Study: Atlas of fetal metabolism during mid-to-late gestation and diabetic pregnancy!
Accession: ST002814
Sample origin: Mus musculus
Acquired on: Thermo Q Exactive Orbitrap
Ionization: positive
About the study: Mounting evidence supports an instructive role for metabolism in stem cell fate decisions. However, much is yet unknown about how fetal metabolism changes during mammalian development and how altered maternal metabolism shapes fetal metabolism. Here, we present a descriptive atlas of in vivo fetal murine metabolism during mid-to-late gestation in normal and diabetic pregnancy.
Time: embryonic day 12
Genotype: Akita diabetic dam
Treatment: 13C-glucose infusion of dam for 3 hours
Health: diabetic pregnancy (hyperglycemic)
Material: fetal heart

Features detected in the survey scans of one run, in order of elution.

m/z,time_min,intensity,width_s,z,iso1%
316.991,19.62,5.3e3,302,-,-
375.903,19.62,4.5e3,270,-,-
456.839,19.62,3.9e3,21,-,-
222.946,19.68,1.1e4,327,-,-
100.025,19.68,3.3e3,18,-,-
257.967,19.74,1.0e4,319,-,-
212.066,19.74,5.4e3,35,-,-
352.920,19.74,4.8e3,252,-,-
239.014,19.74,4.7e3,266,-,-
412.850,19.74,3.8e3,52,-,-
116.107,19.80,4.3e3,46,-,-
188.176,19.92,1.6e4,87,-,-
200.951,19.92,6.4e3,313,-,-
419.892,19.92,5.5e3,309,-,-
308.218,19.92,5.2e3,63,-,-
139.982,19.92,3.7e3,21,-,-
178.956,19.98,5.1e3,295,-,-
100.040,19.98,4.1e3,28,-,-
262.144,19.98,4.1e3,87,-,-
258.928,19.98,3.9e3,67,-,-
212.091,20.03,6.7e4,66,-,-
274.994,20.03,3.4e4,332,-,-
143.070,20.03,3.9e3,70,-,-
91.054,20.03,3.8e3,21,-,-
198.001,20.09,5.1e4,343,-,-
199.014,20.09,5.3e3,291,-,-
352.938,20.09,5.1e3,136,-,-
174.160,20.09,4.6e3,66,-,-
413.884,20.09,4.3e3,95,-,-
272.259,20.09,4.3e3,77,-,-
162.998,20.09,4.2e3,46,-,-
160.930,20.09,3.8e3,35,-,-
340.916,20.15,2.4e4,340,-,-
79.024,20.15,8.1e3,28,-,-
212.106,20.21,2.5e4,241,-,-
240.048,20.21,1.0e4,346,-,-
260.912,20.21,6.4e3,313,-,-
201.124,20.21,5.4e3,355,-,-
142.052,20.21,3.8e3,24,-,-
359.921,20.27,7.1e3,320,-,-
156.991,20.27,5.0e3,212,-,-
163.075,20.27,3.8e3,24,-,-
191.111,20.38,3.8e3,38,-,-
321.913,20.44,7.9e3,291,-,-
299.957,20.44,4.0e3,56,-,-
211.957,20.44,3.9e3,174,-,-
118.050,20.44,3.3e3,32,-,-
294.025,20.50,9.9e3,309,-,-
322.904,20.50,4.5e3,94,-,-
290.918,20.50,3.6e3,35,-,-
165.068,20.55,7.0e3,334,-,-
124.004,20.55,3.9e3,139,-,-
159.102,20.55,3.6e3,63,-,-
180.003,20.61,1.2e4,302,-,-
403.938,20.61,6.0e3,295,-,-
212.078,20.61,5.9e3,28,-,-
221.074,20.61,4.1e3,49,-,-
349.068,20.67,3.9e3,38,-,-
238.180,20.67,3.5e3,56,-,-
189.123,20.73,4.2e3,108,-,-
142.052,20.73,3.4e3,32,-,-
100.040,20.73,3.3e3,35,-,-
212.051,20.85,7.3e3,35,-,-
251.993,20.85,6.1e3,302,-,-
379.898,20.85,4.7e3,298,-,-
395.999,20.85,4.2e3,21,-,-
196.126,20.85,4.0e3,101,-,-
188.092,20.91,4.5e3,112,-,-
191.128,20.91,3.6e3,49,-,-
437.898,20.96,5.5e3,287,-,-
138.071,20.96,5.4e3,255,-,-
355.946,20.96,4.7e3,248,-,-
253.967,21.02,5.1e3,277,-,-
100.025,21.02,4.3e3,160,-,-
252.991,21.08,4.2e3,118,-,-
79.024,21.14,6.5e3,45,-,-
215.158,21.14,4.0e3,31,-,-
204.160,21.14,3.8e3,45,-,-
198.149,21.14,3.4e3,35,-,-
212.116,21.20,8.1e3,49,-,-
434.857,21.20,3.8e3,69,-,-
156.991,21.31,5.1e3,24,-,-
331.944,21.31,4.8e3,259,-,-
413.884,21.31,4.1e3,129,-,-
187.133,21.31,3.9e3,87,-,-
198.906,21.31,3.7e3,31,-,-
178.969,21.37,2.2e4,309,-,-
120.024,21.37,2.0e4,334,-,-
79.014,21.37,8.2e3,59,-,-
337.941,21.37,5.5e3,302,-,-
79.003,21.37,5.1e3,31,-,-
150.027,21.37,4.3e3,122,-,-
212.053,21.42,1.0e4,42,-,-
123.007,21.42,3.6e3,62,-,-
390.877,21.42,3.2e3,28,-,-
277.969,21.48,5.8e3,219,-,-
349.068,21.48,4.1e3,66,-,-
298.274,21.48,3.6e3,31,-,-
315.149,21.48,3.6e3,49,-,-
304.987,21.54,8.0e3,295,-,-
347.981,21.54,5.3e3,262,-,-
196.967,21.60,2.0e4,327,-,-
223.050,21.60,4.7e3,115,-,-
191.128,21.60,3.3e3,17,-,-
134.063,21.60,3.2e3,21,-,-
251.978,21.66,2.8e4,329,-,-
216.048,21.66,1.6e4,316,-,-
282.925,21.66,9.0e3,284,-,-
113.060,21.66,5.0e3,359,-,-
336.952,21.66,3.7e3,55,-,-
297.948,21.72,9.4e3,277,-,-
162.045,21.72,7.0e3,288,-,-
437.925,21.72,3.8e3,59,-,-
212.129,21.77,3.3e4,38,-,-
79.030,21.77,8.0e3,355,-,-
114.055,21.77,5.8e3,372,-,-
168.044,21.77,5.5e3,146,-,-
79.024,21.77,4.0e3,24,-,-
188.025,21.77,4.0e3,80,-,-
216.123,21.77,3.3e3,49,-,-
263.961,21.83,1.3e4,273,-,-
174.013,21.83,1.1e4,263,-,-
259.963,21.83,5.4e3,241,-,-
250.994,21.89,5.2e4,309,-,-
218.984,21.95,1.4e4,320,-,-
191.111,21.95,3.7e3,35,-,-
335.907,22.00,9.5e3,316,-,-
203.994,22.00,7.3e3,284,-,-
360.902,22.00,6.9e3,299,-,-
319.930,22.00,6.2e3,309,-,-
233.968,22.06,2.6e4,329,-,-
260.997,22.06,2.0e4,305,-,-
159.008,22.06,1.3e4,177,-,-
341.938,22.06,1.1e4,280,-,-
294.056,22.06,6.6e3,313,-,-
212.115,22.06,5.1e3,28,-,-
140.997,22.12,2.1e4,283,-,-
199.980,22.12,1.4e4,309,-,-
419.915,22.12,1.1e4,294,-,-
143.049,22.12,5.9e3,298,-,-
175.990,22.12,5.5e3,270,-,-
167.047,22.12,4.1e3,111,-,-
118.050,22.12,3.7e3,63,-,-
312.900,22.12,3.6e3,38,-,-
135.067,22.18,7.5e4,339,-,-
212.126,22.18,2.5e4,24,-,-
269.005,22.18,2.3e4,289,-,-
88.058,22.18,1.9e4,642,-,-
145.019,22.18,1.8e4,355,-,-
453.903,22.18,1.3e4,290,-,-
182.029,22.18,7.5e3,205,-,-
174.947,22.18,7.3e3,313,-,-
275.941,22.18,6.6e3,132,-,-
245.020,22.18,5.5e3,277,-,-
178.993,22.18,5.1e3,139,-,-
192.958,22.18,4.4e3,263,-,-
139.018,22.24,2.0e5,347,1,5
273.960,22.24,7.4e4,337,-,-
164.067,22.24,5.7e4,358,-,-
174.001,22.24,4.9e4,298,-,-
173.017,22.24,4.2e4,280,-,-
346.982,22.24,3.4e4,321,-,-
215.974,22.24,3.2e4,316,-,-
157.029,22.24,1.9e4,337,-,-
156.003,22.24,1.9e4,263,-,-
199.996,22.24,1.5e4,316,-,-
277.957,22.24,1.5e4,329,-,-
95.040,22.24,1.4e4,209,-,-
212.137,22.24,1.1e4,209,-,-
375.925,22.24,1.1e4,280,-,-
260.943,22.24,6.8e3,281,-,-
300.965,22.24,6.6e3,241,-,-
254.064,22.24,6.5e3,299,-,-
215.103,22.24,5.3e3,305,-,-
161.050,22.24,4.9e3,320,-,-
290.918,22.24,3.6e3,49,-,-
195.983,22.29,5.1e4,323,-,-
121.019,22.29,2.1e4,230,-,-
116.002,22.29,1.5e4,320,-,-
155.990,22.29,9.0e3,319,-,-
217.007,22.29,8.2e3,273,-,-
130.050,22.29,8.1e3,372,-,-
271.090,22.29,7.5e3,269,-,-
325.960,22.29,6.2e3,281,-,-
191.028,22.29,6.0e3,238,-,-
281.971,22.29,5.6e3,163,-,-
106.069,22.29,5.4e3,167,-,-
96.024,22.29,4.7e3,118,-,-
96.048,22.29,3.6e3,45,-,-
119.040,22.35,1.2e5,330,-,-
197.017,22.35,1.0e5,323,-,-
166.046,22.35,3.4e4,305,-,-
212.063,22.35,3.3e4,114,-,-
219.971,22.35,1.9e4,277,-,-
163.029,22.35,1.8e4,330,-,-
139.029,22.35,1.1e4,178,-,-
118.006,22.35,9.3e3,291,-,-
166.065,22.35,8.8e3,362,-,-
164.025,22.35,4.2e3,62,-,-
142.052,22.35,4.1e3,73,-,-
84.045,22.35,4.1e3,132,-,-
143.070,22.35,4.1e3,66,-,-
156.991,22.35,3.8e3,28,-,-
212.091,22.41,7.4e4,42,-,-
247.983,22.41,1.2e4,291,-,-
212.986,22.41,1.0e4,298,-,-
282.973,22.41,5.5e3,160,-,-
180.087,22.41,5.4e3,320,-,-
129.091,22.41,4.8e3,139,-,-
178.099,22.41,4.6e3,101,-,-
315.150,22.41,4.2e3,28,-,-
198.097,22.41,3.9e3,42,-,-
124.097,22.47,2.3e4,831,-,-
344.955,22.47,5.8e3,192,-,-
274.906,22.47,5.7e3,266,-,-
100.040,22.47,3.8e3,31,-,-
182.024,22.52,7.0e4,305,1,5
240.998,22.52,7.0e3,248,-,-
159.102,22.52,4.8e3,63,-,-
196.126,22.52,4.1e3,63,-,-
232.119,22.52,3.7e3,17,-,-
179.091,22.52,3.7e3,31,-,-
97.992,22.58,7.6e4,337,-,-
123.041,22.58,4.6e4,348,-,-
141.051,22.58,3.4e4,337,-,-
195.977,22.58,1.7e4,118,-,-
197.009,22.58,1.6e4,291,-,-
236.897,22.58,1.0e4,312,-,-
79.030,22.58,8.2e3,31,-,-
256.976,22.58,8.1e3,248,-,-
220.920,22.58,7.6e3,316,-,-
130.933,22.58,7.3e3,284,-,-
125.038,22.58,7.2e3,331,-,-
281.921,22.58,5.6e3,241,-,-
162.929,22.64,7.6e4,333,-,-
136.950,22.64,4.2e4,327,-,-
96.958,22.64,3.8e4,323,-,-
122.007,22.64,3.0e4,327,-,-
304.937,22.64,2.4e4,316,-,-
239.964,22.64,1.3e4,312,-,-
200.932,22.64,9.5e3,94,-,-
171.959,22.64,7.7e3,252,-,-
303.903,22.64,7.6e3,320,-,-
211.952,22.64,5.5e3,111,-,-
284.988,22.64,5.5e3,177,-,-
302.869,22.64,5.4e3,305,-,-
224.076,22.64,5.1e3,150,-,-
137.984,22.70,7.7e4,333,-,-
291.068,22.70,4.1e4,261,-,-
290.034,22.70,3.6e4,319,-,-
180.045,22.70,3.2e4,375,-,-
212.014,22.70,2.2e4,71,-,-
356.006,22.70,1.8e4,326,-,-
274.057,22.70,1.6e4,268,-,-
275.091,22.70,1.4e4,283,-,-
261.946,22.70,6.9e3,316,-,-
166.975,22.75,1.8e4,75,-,-
202.069,22.75,8.8e3,41,-,-
256.059,22.81,5.6e4,40,-,-
212.128,22.81,5.2e4,37,-,-
288.253,22.81,5.0e4,23,-,-
257.153,22.81,4.4e4,27,-,-
304.248,22.81,3.3e4,26,-,-
418.893,22.81,2.8e4,335,-,-
212.033,22.81,2.4e4,51,-,-
296.052,22.81,1.7e4,30,-,-
234.918,22.81,1.2e4,23,-,-
346.331,22.81,1.2e4,13,-,-
249.185,22.81,1.1e4,23,-,-
311.945,22.81,1.1e4,307,-,-
232.191,22.81,1.0e4,16,-,-
340.041,22.81,1.0e4,37,-,-
399.251,22.81,9.6e3,20,-,-
428.276,22.81,9.5e3,23,-,-
482.405,22.81,9.2e3,30,-,-
256.984,22.81,9.1e3,326,-,-
241.216,22.81,7.8e3,16,-,-
357.147,22.81,7.6e3,16,-,-
288.196,22.81,6.8e3,372,-,-
290.269,22.87,2.3e5,23,1,17
278.211,22.87,1.7e5,23,1,18
432.238,22.87,1.1e5,23,1,26
295.238,22.87,8.2e4,23,1,20
415.211,22.87,7.3e4,23,1,26
258.243,22.87,5.4e4,23,-,-
351.937,22.87,4.2e4,328,-,-
318.300,22.87,3.4e4,23,-,-
374.903,22.87,3.1e4,339,-,-
339.264,22.87,3.0e4,20,-,-
244.227,22.87,2.9e4,23,-,-
332.279,22.87,2.5e4,20,-,-
315.253,22.87,2.4e4,20,-,-
293.222,22.87,2.3e4,23,-,-
284.197,22.87,2.3e4,48,-,-
316.285,22.87,1.9e4,23,-,-
353.207,22.87,1.8e4,26,-,-
246.196,22.87,1.7e4,20,-,-
353.266,22.87,1.7e4,20,-,-
212.054,22.87,1.4e4,48,-,-
394.353,22.87,1.4e4,23,-,-
438.379,22.87,1.4e4,23,-,-
286.274,22.87,1.4e4,16,-,-
255.232,22.87,1.3e4,30,-,-
260.222,22.87,1.3e4,20,-,-
376.342,22.87,1.2e4,23,-,-
350.326,22.87,1.1e4,30,-,-
268.191,22.87,1.1e4,26,-,-
240.196,22.87,1.0e4,16,-,-
283.263,22.87,1.0e4,20,-,-
242.211,22.87,9.7e3,23,-,-
408.368,22.87,8.9e3,16,-,-
348.311,22.87,8.6e3,16,-,-
251.128,22.87,6.3e3,41,-,-
462.146,22.87,6.2e3,546,-,-
212.106,22.92,4.6e4,55,-,-
222.149,22.92,4.0e4,23,-,-
272.258,22.92,3.9e4,20,-,-
262.238,22.92,3.9e4,23,-,-
330.170,22.92,3.5e4,26,1,21
375.937,22.92,3.0e4,26,-,-
378.900,22.92,2.4e4,325,-,-
200.165,22.92,2.4e4,30,-,-
214.180,22.92,2.2e4,30,-,-
166.086,22.92,2.0e4,26,-,-
212.081,22.92,2.0e4,37,-,-
545.999,22.92,1.9e4,26,-,-
423.249,22.92,1.9e4,23,-,-
230.211,22.92,1.9e4,20,-,-
381.297,22.92,1.7e4,16,-,-
267.207,22.92,1.7e4,20,-,-
212.138,22.92,1.7e4,20,-,-
161.096,22.92,1.6e4,26,-,-
299.258,22.92,1.6e4,23,-,-
373.945,22.92,1.6e4,292,-,-
177.127,22.92,1.5e4,20,-,-
126.053,22.92,1.3e4,23,-,-
294.206,22.92,1.3e4,20,-,-
541.044,22.92,1.3e4,23,-,-
221.017,22.92,1.3e4,23,-,-
264.196,22.92,1.2e4,16,-,-
150.027,22.92,1.0e4,33,-,-
257.222,22.92,1.0e4,20,-,-
327.228,22.92,1.0e4,16,-,-
450.011,22.92,9.0e3,335,-,-
208.170,22.92,8.7e3,13,-,-
272.033,22.92,8.3e3,47,-,-
270.243,22.92,8.2e3,16,-,-
287.222,22.92,8.0e3,26,-,-
352.971,22.92,7.5e3,75,-,-
275.978,22.92,7.2e3,350,-,-
142.027,22.92,6.2e3,13,-,-
249.196,22.97,1.7e5,20,1,17
250.051,22.97,1.2e5,41,1,6
250.180,22.97,1.1e5,23,1,17
228.196,22.97,8.5e4,30,1,13
256.263,22.97,7.3e4,20,1,17
238.180,22.97,7.3e4,23,1,16
117.070,22.97,6.2e4,26,-,-
212.061,22.97,5.3e4,26,-,-
228.232,22.97,4.8e4,23,-,-
405.200,22.97,4.2e4,23,-,-
172.170,22.97,4.2e4,20,-,-
200.201,22.97,4.1e4,20,-,-
224.201,22.97,3.8e4,23,-,-
220.170,22.97,3.0e4,20,-,-
213.094,22.97,3.0e4,26,-,-
406.222,22.97,2.9e4,23,-,-
186.185,22.97,2.8e4,23,-,-
210.186,22.97,2.7e4,23,-,-
370.234,22.97,2.4e4,26,-,-
384.221,22.97,2.1e4,26,-,-
234.185,22.97,2.1e4,26,-,-
223.181,22.97,2.1e4,20,-,-
216.196,22.97,2.0e4,26,-,-
297.160,22.97,2.0e4,26,-,-
214.217,22.97,2.0e4,16,-,-
300.290,22.97,2.0e4,23,-,-
258.206,22.97,1.9e4,26,-,-
452.881,22.97,1.9e4,23,-,-
370.982,22.97,1.8e4,37,-,-
198.186,22.97,1.7e4,23,-,-
330.217,22.97,1.7e4,26,-,-
316.188,22.97,1.7e4,23,-,-
261.160,22.97,1.7e4,23,-,-
201.160,22.97,1.7e4,26,-,-
242.248,22.97,1.6e4,13,-,-
313.190,22.97,1.5e4,23,-,-
212.076,22.97,1.4e4,33,-,-
156.138,22.97,1.4e4,26,-,-
174.149,22.97,1.3e4,26,-,-
335.158,22.97,1.3e4,23,-,-
310.201,22.97,1.3e4,23,-,-
212.118,22.97,1.3e4,40,-,-
146.118,22.97,1.3e4,30,-,-
219.099,22.97,1.3e4,20,-,-
251.176,22.97,1.2e4,16,-,-
328.202,22.97,1.2e4,23,-,-
162.113,22.97,1.2e4,30,-,-
184.133,22.97,1.2e4,37,-,-
306.300,22.97,1.2e4,16,-,-
